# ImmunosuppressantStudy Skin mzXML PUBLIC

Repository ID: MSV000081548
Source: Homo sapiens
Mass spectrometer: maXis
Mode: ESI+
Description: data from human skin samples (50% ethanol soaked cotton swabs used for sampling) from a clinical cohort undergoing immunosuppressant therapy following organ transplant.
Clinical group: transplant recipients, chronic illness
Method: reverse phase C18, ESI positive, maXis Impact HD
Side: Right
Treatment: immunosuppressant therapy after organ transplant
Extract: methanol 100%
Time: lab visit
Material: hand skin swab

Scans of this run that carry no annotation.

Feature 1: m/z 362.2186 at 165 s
<pre>
mz:118.0827 int:4
mz:135.0827 int:5
mz:140.0467 int:13
mz:149.0949 int:5
mz:158.0961 int:4
mz:167.0708 int:9
mz:171.0635 int:5
mz:173.1384 int:4
mz:181.0498 int:100
mz:182.0548 int:21
mz:183.0530 int:5
mz:189.0887 int:5
mz:209.1573 int:5
mz:325.0963 int:4
</pre>

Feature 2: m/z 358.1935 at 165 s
<pre>
mz:97.0640 int:13
mz:101.0607 int:10
mz:107.0486 int:9
mz:114.0346 int:9
mz:140.0473 int:9
mz:153.0854 int:10
mz:159.1181 int:9
mz:167.1049 int:9
mz:173.0965 int:11
mz:181.0499 int:100
mz:183.1042 int:15
mz:235.1301 int:9
mz:305.1497 int:9
mz:307.1009 int:16
</pre>

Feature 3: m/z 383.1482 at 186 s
<pre>
mz:107.0869 int:8
mz:109.0668 int:7
mz:123.0818 int:12
mz:149.0592 int:8
mz:150.0652 int:22
mz:151.0714 int:7
mz:225.1120 int:13
mz:228.0368 int:7
mz:248.1393 int:81
mz:249.1424 int:100
mz:250.1415 int:15
mz:268.1342 int:8
mz:365.1945 int:12
mz:381.1850 int:21
</pre>

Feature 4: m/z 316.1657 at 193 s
<pre>
mz:91.0555 int:4
mz:105.0715 int:23
mz:107.0503 int:100
mz:108.0544 int:10
mz:109.0574 int:4
mz:121.0650 int:4
mz:123.0810 int:5
mz:133.0653 int:54
mz:134.0682 int:7
mz:135.0797 int:4
mz:159.1177 int:5
mz:210.0711 int:4
mz:223.0748 int:5
mz:237.0858 int:5
</pre>

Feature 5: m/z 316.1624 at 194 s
<pre>
mz:91.0562 int:4
mz:97.0639 int:4
mz:105.0708 int:14
mz:107.0508 int:100
mz:108.0540 int:7
mz:121.0652 int:3
mz:133.0653 int:45
mz:133.0970 int:4
mz:134.0682 int:5
mz:145.0679 int:3
mz:159.1191 int:3
mz:176.1194 int:5
mz:194.1277 int:4
mz:238.0974 int:4
</pre>

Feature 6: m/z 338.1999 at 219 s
<pre>
mz:110.0728 int:38
mz:119.0833 int:37
mz:125.0630 int:51
mz:131.0892 int:38
mz:133.1023 int:40
mz:137.0597 int:49
mz:137.0990 int:69
mz:151.0796 int:46
mz:162.0948 int:37
mz:169.0774 int:38
mz:209.1166 int:40
mz:214.1028 int:38
mz:279.1541 int:67
mz:338.1979 int:100
</pre>

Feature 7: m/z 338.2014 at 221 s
<pre>
mz:123.0836 int:28
mz:133.1005 int:36
mz:135.1156 int:27
mz:145.1034 int:33
mz:147.1210 int:23
mz:156.0919 int:24
mz:163.0775 int:32
mz:170.0940 int:25
mz:179.1404 int:23
mz:245.0587 int:23
mz:245.1492 int:26
mz:279.1615 int:40
mz:336.1468 int:26
mz:338.2009 int:100
</pre>

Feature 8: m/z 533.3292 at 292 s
<pre>
mz:107.0909 int:35
mz:125.0956 int:26
mz:137.0598 int:44
mz:149.0987 int:44
mz:153.0923 int:38
mz:184.0741 int:100
mz:189.1275 int:28
mz:245.1381 int:36
mz:277.1806 int:30
mz:335.1861 int:32
mz:417.2213 int:24
mz:417.2582 int:34
mz:518.3264 int:32
mz:531.2930 int:65
</pre>

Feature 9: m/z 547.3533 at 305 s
<pre>
mz:81.0707 int:17
mz:125.0962 int:23
mz:135.0830 int:18
mz:139.0745 int:22
mz:161.0981 int:22
mz:189.1138 int:20
mz:193.1224 int:29
mz:221.1553 int:18
mz:227.1249 int:28
mz:245.1399 int:24
mz:279.1759 int:17
mz:361.1984 int:18
mz:545.3355 int:30
mz:547.3569 int:100
</pre>

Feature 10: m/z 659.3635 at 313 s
<pre>
mz:121.1025 int:15
mz:125.0980 int:24
mz:171.0994 int:18
mz:181.1270 int:21
mz:189.1159 int:20
mz:209.1203 int:25
mz:227.1279 int:100
mz:228.1312 int:16
mz:245.1378 int:30
mz:379.2105 int:27
mz:397.2234 int:24
mz:415.2318 int:20
mz:453.2473 int:25
mz:471.2580 int:28
</pre>

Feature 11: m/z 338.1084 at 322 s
<pre>
mz:105.0349 int:38
mz:105.0566 int:31
mz:135.0832 int:34
mz:145.0846 int:32
mz:151.0356 int:32
mz:179.0045 int:32
mz:179.0631 int:35
mz:189.0997 int:31
mz:189.1627 int:37
mz:203.1421 int:32
mz:220.1323 int:30
mz:225.0649 int:32
mz:285.1755 int:34
mz:338.1079 int:100
</pre>

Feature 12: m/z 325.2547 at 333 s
<pre>
mz:79.0554 int:18
mz:95.0878 int:20
mz:111.0873 int:17
mz:121.1071 int:45
mz:123.0774 int:40
mz:146.0817 int:21
mz:162.1429 int:18
mz:165.0872 int:26
mz:165.1336 int:17
mz:191.1452 int:18
mz:202.0761 int:17
mz:209.1134 int:18
mz:215.0617 int:17
mz:325.2559 int:100
</pre>

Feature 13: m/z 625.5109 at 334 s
<pre>
mz:125.0954 int:8
mz:189.1097 int:12
mz:193.1247 int:6
mz:227.1277 int:20
mz:324.2496 int:55
mz:325.2535 int:10
mz:329.9616 int:7
mz:393.9728 int:8
mz:415.2318 int:6
mz:437.2123 int:14
mz:540.0057 int:16
mz:622.0272 int:100
mz:623.0314 int:51
mz:623.3292 int:6
</pre>

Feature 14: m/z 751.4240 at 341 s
<pre>
mz:110.0718 int:17
mz:111.0811 int:16
mz:151.1091 int:16
mz:165.1250 int:14
mz:189.1180 int:14
mz:191.1053 int:14
mz:227.1284 int:26
mz:387.2376 int:18
mz:399.2370 int:16
mz:435.3003 int:18
mz:561.2814 int:15
mz:748.4228 int:16
mz:749.4086 int:35
mz:751.4192 int:100
</pre>

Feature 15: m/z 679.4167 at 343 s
<pre>
mz:109.1034 int:5
mz:121.1038 int:8
mz:125.0976 int:6
mz:135.1193 int:6
mz:139.0748 int:5
mz:167.1080 int:5
mz:184.0759 int:8
mz:199.1122 int:6
mz:207.1377 int:5
mz:227.1284 int:16
mz:465.2995 int:5
mz:491.3188 int:7
mz:677.3594 int:15
mz:679.4143 int:100
</pre>

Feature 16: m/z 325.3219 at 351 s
<pre>
mz:81.0707 int:8
mz:91.0570 int:12
mz:105.0365 int:8
mz:107.0867 int:8
mz:127.1129 int:8
mz:163.1107 int:8
mz:177.0649 int:9
mz:233.0517 int:9
mz:243.1827 int:8
mz:281.2972 int:10
mz:282.3010 int:11
mz:291.1626 int:9
mz:307.3162 int:9
mz:325.3220 int:100
</pre>

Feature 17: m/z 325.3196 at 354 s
<pre>
mz:93.0702 int:6
mz:95.0451 int:7
mz:97.0769 int:6
mz:108.0979 int:7
mz:125.0979 int:11
mz:167.0920 int:6
mz:195.0819 int:7
mz:201.1262 int:6
mz:207.1695 int:7
mz:221.1342 int:7
mz:281.3030 int:8
mz:307.3033 int:6
mz:323.2493 int:7
mz:325.3196 int:100
</pre>

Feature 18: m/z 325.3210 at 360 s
<pre>
mz:93.0674 int:6
mz:95.0509 int:6
mz:105.0703 int:13
mz:109.1036 int:6
mz:127.1150 int:9
mz:141.0851 int:6
mz:151.1555 int:6
mz:177.0054 int:7
mz:195.1416 int:6
mz:219.2709 int:7
mz:244.1959 int:6
mz:281.2967 int:7
mz:298.7411 int:7
mz:325.3210 int:100
</pre>

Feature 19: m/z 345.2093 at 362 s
<pre>
mz:77.0391 int:5
mz:104.0630 int:4
mz:105.0345 int:100
mz:105.0804 int:4
mz:106.0380 int:18
mz:109.0703 int:4
mz:137.1323 int:4
mz:138.0995 int:4
mz:163.0765 int:45
mz:164.0802 int:10
mz:168.0484 int:4
mz:170.0836 int:4
mz:175.9959 int:4
mz:227.0860 int:4
</pre>

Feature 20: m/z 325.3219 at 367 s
<pre>
mz:95.0849 int:12
mz:103.0625 int:9
mz:110.0982 int:7
mz:112.9802 int:7
mz:125.1050 int:7
mz:137.0927 int:10
mz:149.0938 int:7
mz:199.0305 int:7
mz:217.0414 int:8
mz:221.0960 int:8
mz:222.1258 int:7
mz:240.1165 int:9
mz:281.2982 int:10
mz:325.3226 int:100
</pre>

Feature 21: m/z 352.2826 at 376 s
<pre>
mz:95.0880 int:14
mz:107.0549 int:7
mz:119.0846 int:6
mz:163.1132 int:5
mz:164.8217 int:5
mz:166.0973 int:6
mz:169.0723 int:6
mz:187.1199 int:6
mz:193.1218 int:7
mz:195.0805 int:5
mz:209.1319 int:5
mz:217.1353 int:5
mz:226.1507 int:5
mz:352.2835 int:100
</pre>

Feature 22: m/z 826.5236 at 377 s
<pre>
mz:121.1032 int:9
mz:125.0960 int:12
mz:171.1016 int:10
mz:184.0725 int:7
mz:189.1120 int:25
mz:227.1284 int:87
mz:228.1306 int:21
mz:239.2353 int:10
mz:245.1384 int:95
mz:246.1424 int:9
mz:313.2738 int:100
mz:314.2771 int:15
mz:483.3677 int:52
mz:484.3717 int:29
</pre>

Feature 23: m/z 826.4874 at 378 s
<pre>
mz:125.0977 int:11
mz:171.1026 int:6
mz:184.0728 int:5
mz:189.1127 int:16
mz:227.1283 int:98
mz:228.1307 int:17
mz:239.2378 int:5
mz:245.1389 int:100
mz:246.1415 int:13
mz:313.2733 int:76
mz:314.2768 int:18
mz:315.2791 int:5
mz:483.3658 int:60
mz:484.3687 int:18
</pre>

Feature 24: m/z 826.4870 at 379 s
<pre>
mz:125.0967 int:13
mz:149.0961 int:8
mz:184.0735 int:12
mz:189.1128 int:22
mz:227.1281 int:100
mz:228.1323 int:21
mz:239.2337 int:8
mz:245.1382 int:91
mz:246.1425 int:9
mz:313.2747 int:81
mz:314.2770 int:27
mz:483.3661 int:54
mz:484.3701 int:18
mz:824.4548 int:9
</pre>

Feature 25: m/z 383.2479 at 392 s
<pre>
mz:102.0911 int:9
mz:114.0921 int:5
mz:119.1107 int:6
mz:143.0839 int:8
mz:165.1670 int:6
mz:201.0500 int:5
mz:226.1268 int:7
mz:227.0574 int:6
mz:252.1770 int:6
mz:263.1471 int:6
mz:295.2599 int:9
mz:297.2458 int:8
mz:297.2784 int:62
mz:324.3257 int:100
</pre>

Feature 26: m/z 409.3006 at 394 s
<pre>
mz:89.0612 int:100
mz:97.0672 int:57
mz:111.0790 int:58
mz:123.0440 int:62
mz:159.1145 int:55
mz:184.0753 int:58
mz:185.1336 int:77
mz:229.0530 int:54
mz:246.1450 int:52
mz:251.1409 int:51
mz:259.1054 int:66
mz:261.1481 int:49
mz:277.2016 int:52
mz:305.1395 int:52
</pre>

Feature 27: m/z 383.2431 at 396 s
<pre>
mz:83.0896 int:7
mz:85.1005 int:7
mz:88.0518 int:9
mz:89.0610 int:10
mz:90.0643 int:7
mz:97.0535 int:7
mz:97.1030 int:7
mz:163.8797 int:9
mz:203.0032 int:8
mz:287.1128 int:8
mz:297.2777 int:100
mz:323.1888 int:7
mz:324.3260 int:64
mz:327.0781 int:27
</pre>

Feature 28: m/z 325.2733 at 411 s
<pre>
mz:95.0878 int:7
mz:131.0884 int:7
mz:146.0746 int:9
mz:155.1422 int:8
mz:162.0645 int:9
mz:175.1568 int:9
mz:183.1447 int:7
mz:184.2055 int:11
mz:186.2227 int:100
mz:187.0706 int:8
mz:187.2269 int:19
mz:198.0933 int:9
mz:279.2676 int:8
mz:323.1415 int:6
</pre>

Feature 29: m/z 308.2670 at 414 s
<pre>
mz:107.0837 int:64
mz:108.0710 int:100
mz:109.1044 int:66
mz:121.0310 int:77
mz:135.0414 int:57
mz:151.1115 int:68
mz:193.1245 int:68
mz:208.0418 int:68
mz:306.1629 int:79
</pre>

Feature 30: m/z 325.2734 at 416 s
<pre>
mz:83.0532 int:6
mz:85.1038 int:7
mz:94.0788 int:6
mz:97.0662 int:7
mz:133.1001 int:6
mz:149.0986 int:7
mz:152.1144 int:6
mz:175.1515 int:6
mz:186.2218 int:100
mz:187.2234 int:14
mz:201.1658 int:6
mz:229.0830 int:7
mz:282.1403 int:6
mz:323.1922 int:6
</pre>

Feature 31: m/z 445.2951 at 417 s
<pre>
mz:107.0881 int:3
mz:161.1000 int:4
mz:187.1059 int:3
mz:197.1135 int:3
mz:202.1273 int:3
mz:254.2495 int:5
mz:265.1603 int:3
mz:309.2785 int:5
mz:310.2885 int:4
mz:311.2952 int:7
mz:312.2981 int:7
mz:326.1956 int:3
mz:443.3351 int:100
mz:445.3010 int:4
</pre>

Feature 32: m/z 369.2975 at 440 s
<pre>
mz:95.0505 int:30
mz:119.0891 int:11
mz:156.9790 int:11
mz:181.0846 int:11
mz:224.1519 int:13
mz:239.1902 int:12
mz:261.0904 int:12
mz:263.2831 int:12
mz:283.2634 int:11
mz:311.2910 int:16
mz:324.3252 int:27
mz:325.3286 int:10
mz:366.9592 int:11
mz:369.2972 int:100
</pre>

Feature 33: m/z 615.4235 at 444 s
<pre>
mz:99.0826 int:8
mz:109.1028 int:8
mz:171.1050 int:9
mz:225.1106 int:12
mz:227.1273 int:10
mz:317.1719 int:100
mz:319.1830 int:13
mz:395.2934 int:8
mz:399.2370 int:9
mz:409.3110 int:9
mz:427.3500 int:14
mz:612.9138 int:10
mz:613.4016 int:18
mz:615.4252 int:32
</pre>

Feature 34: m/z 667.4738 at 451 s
<pre>
mz:95.0868 int:4
mz:125.0026 int:6
mz:184.0744 int:100
mz:185.0767 int:6
mz:229.1592 int:4
mz:251.1304 int:5
mz:283.2635 int:8
mz:284.2673 int:4
mz:309.2755 int:11
mz:311.2945 int:11
mz:664.5002 int:5
mz:665.3889 int:6
mz:665.4478 int:9
mz:665.6259 int:5
</pre>

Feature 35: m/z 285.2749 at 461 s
<pre>
mz:77.0394 int:39
mz:91.0575 int:61
mz:97.0679 int:60
mz:97.1008 int:38
mz:107.0873 int:53
mz:109.1014 int:58
mz:116.1052 int:100
mz:121.1013 int:60
mz:125.0990 int:36
mz:130.1186 int:36
mz:135.1163 int:65
mz:177.1684 int:40
mz:200.1969 int:49
mz:214.2181 int:41
</pre>

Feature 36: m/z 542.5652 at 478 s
<pre>
mz:125.0980 int:4
mz:147.1168 int:4
mz:185.0788 int:3
mz:189.0917 int:2
mz:209.1199 int:3
mz:227.1272 int:3
mz:290.2849 int:3
mz:298.3460 int:5
mz:309.2268 int:3
mz:321.2413 int:3
mz:409.3558 int:3
mz:539.3873 int:3
mz:540.5496 int:4
mz:542.5651 int:100
</pre>

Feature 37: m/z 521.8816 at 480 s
<pre>
mz:117.0936 int:100
mz:123.1191 int:27
mz:163.1145 int:32
mz:191.0730 int:28
mz:231.1980 int:41
mz:237.1127 int:32
mz:270.3187 int:44
mz:298.3484 int:75
mz:331.2082 int:39
mz:371.2365 int:29
mz:507.4084 int:29
mz:518.5638 int:41
mz:519.3650 int:46
mz:519.6880 int:35
</pre>

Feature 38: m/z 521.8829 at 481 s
<pre>
mz:107.0529 int:26
mz:163.1107 int:30
mz:173.1536 int:67
mz:270.3176 int:66
mz:271.3179 int:28
mz:298.3472 int:100
mz:299.3485 int:37
mz:347.2194 int:28
mz:348.2072 int:29
mz:443.4136 int:26
mz:519.3675 int:52
mz:519.4420 int:26
mz:519.5676 int:43
mz:520.3594 int:39
</pre>

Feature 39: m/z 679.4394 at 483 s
<pre>
mz:89.0618 int:4
mz:177.1139 int:6
mz:184.0760 int:5
mz:197.0825 int:7
mz:211.0954 int:9
mz:227.1272 int:5
mz:309.2800 int:5
mz:311.2951 int:11
mz:423.1986 int:9
mz:491.3324 int:7
mz:505.3470 int:13
mz:663.4571 int:6
mz:677.4621 int:12
mz:679.4391 int:100
</pre>

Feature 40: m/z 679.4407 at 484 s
<pre>
mz:171.1001 int:11
mz:177.1096 int:9
mz:184.0714 int:16
mz:211.0968 int:12
mz:227.1299 int:10
mz:311.2947 int:16
mz:423.2013 int:15
mz:491.3359 int:13
mz:495.2679 int:9
mz:505.3441 int:11
mz:551.3176 int:12
mz:552.3344 int:8
mz:677.4603 int:16
mz:679.4401 int:100
</pre>

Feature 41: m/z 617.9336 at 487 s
<pre>
mz:89.0623 int:44
mz:133.0873 int:100
mz:157.1013 int:17
mz:265.1669 int:16
mz:319.1882 int:21
mz:331.9467 int:17
mz:347.2199 int:27
mz:421.2406 int:22
mz:540.0047 int:32
mz:551.3085 int:16
mz:613.3524 int:16
mz:614.3405 int:21
mz:615.4203 int:21
mz:616.4302 int:17
</pre>

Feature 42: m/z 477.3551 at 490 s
<pre>
mz:101.0268 int:8
mz:105.0574 int:8
mz:107.0858 int:8
mz:109.0629 int:8
mz:121.0946 int:9
mz:124.0888 int:9
mz:225.0470 int:11
mz:261.1095 int:8
mz:307.1172 int:8
mz:373.1918 int:8
mz:379.2562 int:8
mz:475.3387 int:14
mz:475.5018 int:8
mz:477.3543 int:100
</pre>

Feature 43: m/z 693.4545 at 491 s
<pre>
mz:125.0970 int:4
mz:184.0729 int:7
mz:211.0931 int:11
mz:227.1284 int:11
mz:228.1311 int:4
mz:309.2797 int:7
mz:311.2945 int:6
mz:437.2142 int:14
mz:483.3643 int:5
mz:505.3478 int:20
mz:506.3544 int:10
mz:690.4633 int:5
mz:691.4667 int:10
mz:693.4545 int:100
</pre>

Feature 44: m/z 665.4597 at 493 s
<pre>
mz:184.0753 int:43
mz:283.2642 int:15
mz:309.2786 int:100
mz:310.2825 int:19
mz:311.2945 int:55
mz:312.2981 int:9
mz:439.2054 int:9
mz:495.2657 int:19
mz:496.2692 int:11
mz:551.3262 int:17
mz:607.3901 int:8
mz:662.6118 int:11
mz:663.4657 int:27
mz:665.4592 int:57
</pre>

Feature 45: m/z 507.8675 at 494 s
<pre>
mz:89.0628 int:91
mz:95.0898 int:70
mz:123.0749 int:40
mz:124.0799 int:45
mz:137.0573 int:42
mz:144.0790 int:46
mz:177.1165 int:53
mz:193.0804 int:48
mz:256.2996 int:85
mz:270.3161 int:100
mz:284.3466 int:63
mz:298.3434 int:77
mz:377.2146 int:59
mz:505.3497 int:48
</pre>

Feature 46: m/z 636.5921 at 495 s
<pre>
mz:109.1027 int:4
mz:125.0985 int:4
mz:169.1242 int:4
mz:255.2337 int:5
mz:281.2460 int:11
mz:283.2631 int:100
mz:284.2670 int:29
mz:309.2793 int:98
mz:310.2830 int:30
mz:311.2943 int:22
mz:312.2969 int:4
mz:633.4338 int:7
mz:634.4327 int:4
mz:636.5898 int:19
</pre>

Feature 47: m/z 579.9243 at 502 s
<pre>
mz:99.0787 int:18
mz:117.0911 int:38
mz:173.1561 int:46
mz:231.1983 int:18
mz:233.1724 int:24
mz:255.1577 int:24
mz:255.2329 int:86
mz:283.2617 int:100
mz:284.2684 int:34
mz:311.2148 int:18
mz:369.2648 int:18
mz:505.3254 int:26
mz:577.4057 int:97
mz:578.4119 int:29
</pre>

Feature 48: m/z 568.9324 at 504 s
<pre>
mz:109.1045 int:6
mz:237.1054 int:7
mz:255.2299 int:8
mz:259.1694 int:7
mz:269.2545 int:7
mz:282.3042 int:7
mz:293.1776 int:9
mz:310.3092 int:7
mz:315.1592 int:12
mz:429.2884 int:6
mz:565.4139 int:6
mz:565.6121 int:27
mz:566.5314 int:6
mz:566.6208 int:100
</pre>

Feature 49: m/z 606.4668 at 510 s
<pre>
mz:115.1133 int:18
mz:117.0929 int:28
mz:173.1538 int:34
mz:175.1332 int:10
mz:227.1999 int:17
mz:231.1954 int:10
mz:233.1730 int:14
mz:255.2326 int:35
mz:281.2464 int:22
mz:283.2613 int:100
mz:309.2770 int:21
mz:311.2945 int:15
mz:371.2386 int:10
mz:603.4213 int:18
</pre>

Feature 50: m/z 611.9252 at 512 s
<pre>
mz:173.1535 int:5
mz:255.2329 int:22
mz:256.2367 int:9
mz:281.2478 int:4
mz:282.2550 int:3
mz:283.2635 int:100
mz:284.2670 int:19
mz:309.2796 int:3
mz:310.2774 int:4
mz:311.2941 int:19
mz:312.2982 int:6
mz:371.2405 int:3
mz:411.3638 int:4
mz:611.9232 int:64
</pre>

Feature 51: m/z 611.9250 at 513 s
<pre>
mz:173.1547 int:4
mz:255.2325 int:29
mz:256.2358 int:5
mz:283.2632 int:100
mz:284.2681 int:24
mz:309.2784 int:6
mz:310.2781 int:3
mz:311.2216 int:2
mz:311.2950 int:22
mz:312.2963 int:9
mz:313.3008 int:3
mz:369.2644 int:2
mz:445.3250 int:2
mz:611.9244 int:43
</pre>

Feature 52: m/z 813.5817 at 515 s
<pre>
mz:99.0810 int:59
mz:117.0912 int:60
mz:157.1236 int:79
mz:175.1317 int:53
mz:176.1360 int:41
mz:233.1748 int:64
mz:389.2520 int:81
mz:447.2887 int:75
mz:505.3335 int:61
mz:563.3763 int:46
mz:622.4091 int:50
mz:737.5021 int:100
mz:811.5793 int:50
mz:813.5901 int:55
</pre>

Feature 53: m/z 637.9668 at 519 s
<pre>
mz:115.1131 int:6
mz:117.0925 int:8
mz:173.1530 int:13
mz:174.1584 int:5
mz:231.1945 int:5
mz:233.1747 int:4
mz:281.2524 int:12
mz:283.2636 int:100
mz:284.2668 int:17
mz:309.2788 int:61
mz:310.2832 int:20
mz:311.2941 int:21
mz:312.2979 int:6
mz:371.2432 int:6
</pre>

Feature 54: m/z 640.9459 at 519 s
<pre>
mz:117.0917 int:5
mz:173.1534 int:13
mz:174.1582 int:4
mz:283.2641 int:30
mz:284.2674 int:15
mz:309.2787 int:7
mz:310.2811 int:10
mz:311.2936 int:25
mz:312.2968 int:6
mz:371.2388 int:4
mz:429.2832 int:6
mz:637.6005 int:5
mz:638.6010 int:7
mz:640.9466 int:100
</pre>

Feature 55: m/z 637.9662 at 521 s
<pre>
mz:115.1122 int:13
mz:117.0922 int:15
mz:173.1539 int:22
mz:233.1755 int:8
mz:281.2468 int:6
mz:283.2636 int:100
mz:284.2662 int:17
mz:309.2786 int:72
mz:310.2826 int:20
mz:311.2943 int:38
mz:312.2963 int:9
mz:327.2555 int:8
mz:429.2791 int:7
mz:493.3486 int:8
</pre>

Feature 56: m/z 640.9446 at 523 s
<pre>
mz:173.1539 int:7
mz:281.2474 int:6
mz:283.2625 int:59
mz:284.2650 int:34
mz:285.2711 int:9
mz:309.2788 int:28
mz:310.2816 int:22
mz:311.2951 int:54
mz:312.2993 int:26
mz:401.2237 int:6
mz:411.3596 int:7
mz:637.5961 int:11
mz:638.6021 int:12
mz:640.9437 int:100
</pre>

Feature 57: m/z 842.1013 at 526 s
<pre>
mz:115.0751 int:20
mz:117.0911 int:41
mz:175.1338 int:36
mz:227.2003 int:100
mz:228.2042 int:14
mz:233.1738 int:24
mz:291.2179 int:15
mz:331.2154 int:18
mz:389.2500 int:14
mz:505.3354 int:15
mz:563.3738 int:13
mz:621.4178 int:24
mz:737.4940 int:21
mz:795.5491 int:14
</pre>

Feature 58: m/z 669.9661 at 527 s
<pre>
mz:173.1535 int:9
mz:231.1959 int:4
mz:283.2645 int:7
mz:309.2779 int:10
mz:310.2831 int:6
mz:311.2209 int:4
mz:311.2941 int:13
mz:312.2987 int:8
mz:313.3036 int:4
mz:371.2392 int:4
mz:387.2745 int:3
mz:411.3615 int:5
mz:417.2266 int:3
mz:669.9681 int:100
</pre>

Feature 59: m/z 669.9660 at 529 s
<pre>
mz:115.1129 int:6
mz:173.1539 int:15
mz:231.1963 int:7
mz:283.2627 int:5
mz:309.2783 int:4
mz:311.2165 int:4
mz:311.2940 int:6
mz:312.2986 int:3
mz:371.2430 int:3
mz:417.2285 int:2
mz:429.2815 int:4
mz:505.3314 int:2
mz:666.5989 int:3
mz:669.9656 int:100
</pre>

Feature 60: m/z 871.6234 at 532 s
<pre>
mz:87.0440 int:30
mz:115.0776 int:54
mz:117.0929 int:100
mz:175.1339 int:60
mz:233.1746 int:95
mz:291.2182 int:37
mz:389.2466 int:66
mz:447.2909 int:51
mz:505.3352 int:35
mz:563.3730 int:42
mz:603.4072 int:29
mz:621.4156 int:31
mz:679.4534 int:53
mz:795.5390 int:53
</pre>

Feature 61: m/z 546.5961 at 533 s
<pre>
mz:93.0713 int:2
mz:95.0879 int:1
mz:291.3018 int:2
mz:292.3053 int:2
mz:294.3156 int:2
mz:296.3300 int:7
mz:297.3282 int:1
mz:298.3472 int:23
mz:299.3513 int:5
mz:313.2738 int:2
mz:363.1767 int:1
mz:543.5695 int:13
mz:544.5794 int:14
mz:546.5958 int:100
</pre>

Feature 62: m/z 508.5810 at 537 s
<pre>
mz:197.1218 int:1
mz:250.1602 int:1
mz:254.2859 int:1
mz:256.3027 int:2
mz:270.3179 int:3
mz:271.3260 int:1
mz:284.3326 int:1
mz:285.3324 int:1
mz:296.3366 int:1
mz:298.3467 int:3
mz:505.9662 int:1
mz:506.3969 int:1
mz:506.5627 int:1
mz:508.5804 int:100
</pre>

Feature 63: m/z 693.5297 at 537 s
<pre>
mz:115.1135 int:57
mz:117.0917 int:50
mz:173.1538 int:100
mz:175.1321 int:24
mz:231.1954 int:41
mz:233.1760 int:32
mz:289.2359 int:22
mz:309.2774 int:69
mz:310.2807 int:16
mz:311.2179 int:29
mz:311.2939 int:41
mz:347.2793 int:17
mz:429.2827 int:18
mz:691.5046 int:16
</pre>

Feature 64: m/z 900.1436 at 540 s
<pre>
mz:115.0759 int:96
mz:117.0906 int:93
mz:173.1551 int:46
mz:175.1318 int:100
mz:176.1361 int:51
mz:215.1634 int:51
mz:233.1763 int:99
mz:291.2157 int:49
mz:389.2467 int:39
mz:447.2942 int:70
mz:563.3744 int:58
mz:737.5026 int:61
mz:795.5430 int:48
mz:897.6486 int:76
</pre>

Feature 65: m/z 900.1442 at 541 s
<pre>
mz:115.0767 int:25
mz:117.0909 int:73
mz:157.1240 int:37
mz:175.1335 int:100
mz:233.1764 int:78
mz:389.2478 int:39
mz:447.2925 int:27
mz:505.3335 int:48
mz:563.3735 int:38
mz:621.4150 int:31
mz:679.4609 int:28
mz:737.4952 int:47
mz:795.5323 int:34
mz:853.5878 int:36
</pre>

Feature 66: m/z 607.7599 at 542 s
<pre>
mz:175.1345 int:6
mz:253.2165 int:10
mz:255.2324 int:35
mz:281.2466 int:10
mz:283.2627 int:100
mz:284.2670 int:11
mz:309.2805 int:16
mz:311.2964 int:26
mz:312.2992 int:6
mz:389.2533 int:13
mz:447.2889 int:9
mz:448.2940 int:6
mz:505.3302 int:6
mz:605.4399 int:8
</pre>

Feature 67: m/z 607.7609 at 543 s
<pre>
mz:117.0916 int:9
mz:255.2309 int:38
mz:256.2360 int:8
mz:281.2470 int:14
mz:283.2633 int:100
mz:284.2656 int:6
mz:309.2802 int:8
mz:311.2947 int:22
mz:312.2970 int:5
mz:389.2487 int:11
mz:447.2907 int:8
mz:505.3313 int:7
mz:563.3854 int:7
mz:605.4575 int:5
</pre>

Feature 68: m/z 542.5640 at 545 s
<pre>
mz:105.0716 int:2
mz:109.1022 int:2
mz:133.1029 int:2
mz:147.1205 int:2
mz:181.0859 int:2
mz:193.1222 int:2
mz:211.1334 int:2
mz:233.1168 int:8
mz:261.1482 int:4
mz:263.1615 int:3
mz:290.2837 int:2
mz:298.3462 int:4
mz:540.5546 int:2
mz:542.5637 int:100
</pre>

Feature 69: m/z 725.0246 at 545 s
<pre>
mz:115.1129 int:75
mz:117.0909 int:30
mz:167.1073 int:15
mz:173.1542 int:100
mz:231.1948 int:28
mz:233.1756 int:41
mz:255.1595 int:15
mz:369.2662 int:15
mz:371.2395 int:18
mz:427.2950 int:16
mz:429.2820 int:33
mz:467.2672 int:20
mz:561.3952 int:21
mz:621.4338 int:15
</pre>

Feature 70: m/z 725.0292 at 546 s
<pre>
mz:115.1130 int:55
mz:117.0917 int:55
mz:173.1540 int:100
mz:174.1577 int:32
mz:176.1364 int:14
mz:231.1964 int:43
mz:232.2002 int:17
mz:233.1727 int:30
mz:289.2362 int:25
mz:291.2159 int:14
mz:311.2210 int:18
mz:387.2706 int:20
mz:429.2820 int:22
mz:621.4158 int:13
</pre>

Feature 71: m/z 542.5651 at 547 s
<pre>
mz:105.0730 int:2
mz:165.1260 int:2
mz:193.1238 int:2
mz:233.1139 int:9
mz:263.1639 int:5
mz:288.2675 int:2
mz:290.2854 int:6
mz:292.3045 int:2
mz:298.3508 int:6
mz:299.3475 int:2
mz:539.6222 int:3
mz:540.5529 int:3
mz:540.6190 int:2
mz:542.5649 int:100
</pre>

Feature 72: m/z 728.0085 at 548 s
<pre>
mz:115.1131 int:7
mz:173.1539 int:11
mz:231.1963 int:8
mz:233.1739 int:2
mz:289.2383 int:3
mz:311.2214 int:4
mz:369.2636 int:4
mz:371.2395 int:5
mz:372.2439 int:3
mz:429.2815 int:3
mz:487.3273 int:2
mz:659.4656 int:2
mz:725.5919 int:6
mz:728.0093 int:100
</pre>

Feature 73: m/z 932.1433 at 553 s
<pre>
mz:117.0924 int:16
mz:175.1341 int:14
mz:389.2516 int:21
mz:445.2763 int:12
mz:447.2914 int:14
mz:505.3315 int:15
mz:563.3730 int:13
mz:621.4180 int:16
mz:679.4506 int:13
mz:737.5076 int:12
mz:795.5455 int:17
mz:796.5358 int:13
mz:929.6785 int:16
mz:932.1478 int:100
</pre>

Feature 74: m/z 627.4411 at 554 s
<pre>
mz:175.1378 int:23
mz:233.0787 int:20
mz:269.2481 int:32
mz:283.2641 int:100
mz:284.2652 int:21
mz:297.2779 int:37
mz:298.2802 int:28
mz:311.2924 int:36
mz:389.2542 int:21
mz:447.2913 int:42
mz:505.3371 int:25
mz:563.3759 int:41
mz:621.4111 int:35
mz:625.5886 int:21
</pre>

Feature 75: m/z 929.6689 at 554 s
<pre>
mz:115.0760 int:48
mz:117.0928 int:100
mz:175.1350 int:54
mz:233.1739 int:95
mz:447.2863 int:42
mz:505.3393 int:42
mz:563.3799 int:47
mz:621.4197 int:49
mz:679.4559 int:74
mz:737.4988 int:57
mz:796.5575 int:46
mz:854.5878 int:39
mz:927.6627 int:41
mz:929.6674 int:46
</pre>

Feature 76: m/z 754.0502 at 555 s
<pre>
mz:115.1118 int:66
mz:117.0930 int:36
mz:173.1546 int:100
mz:175.1338 int:19
mz:227.1992 int:51
mz:231.1988 int:32
mz:232.2001 int:20
mz:233.0854 int:15
mz:369.2614 int:19
mz:371.2385 int:23
mz:387.2863 int:17
mz:429.2823 int:38
mz:487.3274 int:18
mz:751.6027 int:60
</pre>

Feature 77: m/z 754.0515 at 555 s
<pre>
mz:115.1125 int:42
mz:117.0930 int:57
mz:118.0944 int:19
mz:173.1553 int:100
mz:174.1588 int:23
mz:175.1320 int:19
mz:227.2010 int:31
mz:231.1971 int:44
mz:233.1754 int:37
mz:311.2205 int:23
mz:371.2404 int:22
mz:429.2793 int:29
mz:485.3410 int:22
mz:751.6069 int:47
</pre>

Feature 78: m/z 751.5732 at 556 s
<pre>
mz:115.0769 int:12
mz:115.1141 int:33
mz:117.0923 int:51
mz:173.1542 int:100
mz:175.1333 int:22
mz:227.2008 int:12
mz:231.1965 int:26
mz:233.1770 int:28
mz:291.2183 int:17
mz:311.2157 int:12
mz:347.2808 int:11
mz:427.2941 int:11
mz:429.2877 int:12
mz:748.5306 int:13
</pre>

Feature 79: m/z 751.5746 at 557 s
<pre>
mz:115.1131 int:64
mz:117.0929 int:18
mz:173.1546 int:100
mz:174.1581 int:18
mz:175.1348 int:15
mz:231.1960 int:30
mz:233.1762 int:23
mz:289.2417 int:12
mz:291.2178 int:11
mz:371.2398 int:13
mz:387.2730 int:16
mz:429.2816 int:13
mz:445.3154 int:13
mz:543.3911 int:14
</pre>

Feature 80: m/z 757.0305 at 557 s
<pre>
mz:115.1132 int:8
mz:173.1543 int:23
mz:214.1556 int:4
mz:231.1964 int:5
mz:311.2157 int:3
mz:369.2611 int:3
mz:371.2403 int:5
mz:429.2870 int:5
mz:445.3132 int:3
mz:487.3232 int:4
mz:561.3943 int:3
mz:679.4588 int:3
mz:737.5022 int:3
mz:757.0305 int:100
</pre>

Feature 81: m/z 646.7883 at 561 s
<pre>
mz:117.0927 int:100
mz:175.1347 int:67
mz:233.1752 int:31
mz:297.2790 int:36
mz:309.2764 int:60
mz:311.2896 int:27
mz:361.2403 int:25
mz:389.2502 int:47
mz:438.7958 int:23
mz:447.2942 int:71
mz:467.3129 int:30
mz:496.3293 int:30
mz:505.3324 int:47
mz:563.3758 int:50
</pre>

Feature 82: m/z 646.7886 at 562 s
<pre>
mz:117.0921 int:65
mz:297.2818 int:66
mz:309.2799 int:96
mz:311.2893 int:68
mz:313.2007 int:76
mz:331.2082 int:48
mz:447.2963 int:100
mz:467.3071 int:66
mz:503.3222 int:63
mz:505.3321 int:98
mz:506.3401 int:49
mz:563.3788 int:64
mz:564.3748 int:58
mz:621.4168 int:96
</pre>

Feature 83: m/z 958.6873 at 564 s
<pre>
mz:117.0927 int:84
mz:157.1229 int:89
mz:175.1343 int:95
mz:233.1763 int:87
mz:291.2153 int:69
mz:389.2514 int:72
mz:447.2914 int:61
mz:505.3335 int:73
mz:563.3783 int:56
mz:621.4211 int:65
mz:679.4607 int:96
mz:680.4680 int:52
mz:737.4988 int:100
mz:795.5359 int:55
</pre>

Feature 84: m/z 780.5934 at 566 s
<pre>
mz:115.1145 int:30
mz:117.0913 int:33
mz:159.1422 int:15
mz:173.1551 int:100
mz:175.1348 int:12
mz:195.1392 int:11
mz:231.1955 int:20
mz:233.1763 int:20
mz:347.2738 int:17
mz:369.2552 int:12
mz:387.2759 int:15
mz:429.2886 int:11
mz:540.4214 int:13
mz:777.5352 int:12
</pre>

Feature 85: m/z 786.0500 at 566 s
<pre>
mz:115.1113 int:8
mz:157.1238 int:6
mz:173.1537 int:24
mz:174.1548 int:6
mz:231.1967 int:8
mz:232.2014 int:7
mz:289.2384 int:9
mz:313.2108 int:7
mz:369.2619 int:6
mz:371.2404 int:14
mz:447.2994 int:6
mz:487.3247 int:8
mz:783.6392 int:6
mz:786.0497 int:100
</pre>

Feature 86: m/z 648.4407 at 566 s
<pre>
mz:175.1331 int:17
mz:295.2645 int:33
mz:297.2806 int:58
mz:309.2793 int:55
mz:311.2959 int:55
mz:331.2034 int:20
mz:389.2521 int:30
mz:409.2639 int:22
mz:447.2922 int:34
mz:564.3786 int:19
mz:621.4161 int:33
mz:645.4708 int:23
mz:646.4717 int:20
mz:648.4390 int:100
</pre>

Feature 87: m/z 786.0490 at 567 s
<pre>
mz:115.1144 int:9
mz:117.0926 int:5
mz:173.1534 int:24
mz:174.1606 int:6
mz:185.1348 int:6
mz:231.1942 int:10
mz:232.1975 int:5
mz:255.1564 int:5
mz:289.2396 int:5
mz:311.2215 int:5
mz:313.1908 int:5
mz:445.3112 int:4
mz:561.3970 int:4
mz:786.0497 int:100
</pre>

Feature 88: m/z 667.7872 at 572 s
<pre>
mz:186.1259 int:6
mz:283.2625 int:14
mz:309.2786 int:86
mz:310.2806 int:42
mz:311.2938 int:100
mz:312.2972 int:41
mz:331.2079 int:6
mz:351.2210 int:6
mz:389.2509 int:13
mz:447.2900 int:7
mz:563.3737 int:8
mz:664.6205 int:13
mz:665.6232 int:27
mz:667.7853 int:36
</pre>

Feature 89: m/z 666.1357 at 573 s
<pre>
mz:115.0769 int:6
mz:117.0898 int:6
mz:283.2646 int:7
mz:309.2786 int:91
mz:310.2831 int:27
mz:311.2944 int:100
mz:312.2980 int:39
mz:313.3015 int:5
mz:389.2505 int:8
mz:438.2885 int:5
mz:447.2924 int:8
mz:663.5499 int:12
mz:664.5558 int:8
mz:664.6237 int:24
</pre>

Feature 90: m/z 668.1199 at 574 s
<pre>
mz:283.2599 int:16
mz:309.2791 int:66
mz:310.2830 int:26
mz:311.2936 int:100
mz:312.2963 int:39
mz:313.3018 int:10
mz:389.2481 int:9
mz:409.2661 int:10
mz:447.2897 int:8
mz:505.3347 int:11
mz:563.3761 int:8
mz:664.6201 int:15
mz:665.6266 int:20
mz:668.1241 int:25
</pre>

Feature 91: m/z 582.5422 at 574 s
<pre>
mz:107.0919 int:7
mz:149.0961 int:7
mz:237.1062 int:8
mz:255.2323 int:84
mz:256.2362 int:22
mz:283.2618 int:100
mz:284.2657 int:18
mz:299.3471 int:7
mz:311.2993 int:9
mz:579.6600 int:46
mz:580.4908 int:14
mz:580.5947 int:9
mz:580.6494 int:22
mz:582.5451 int:24
</pre>
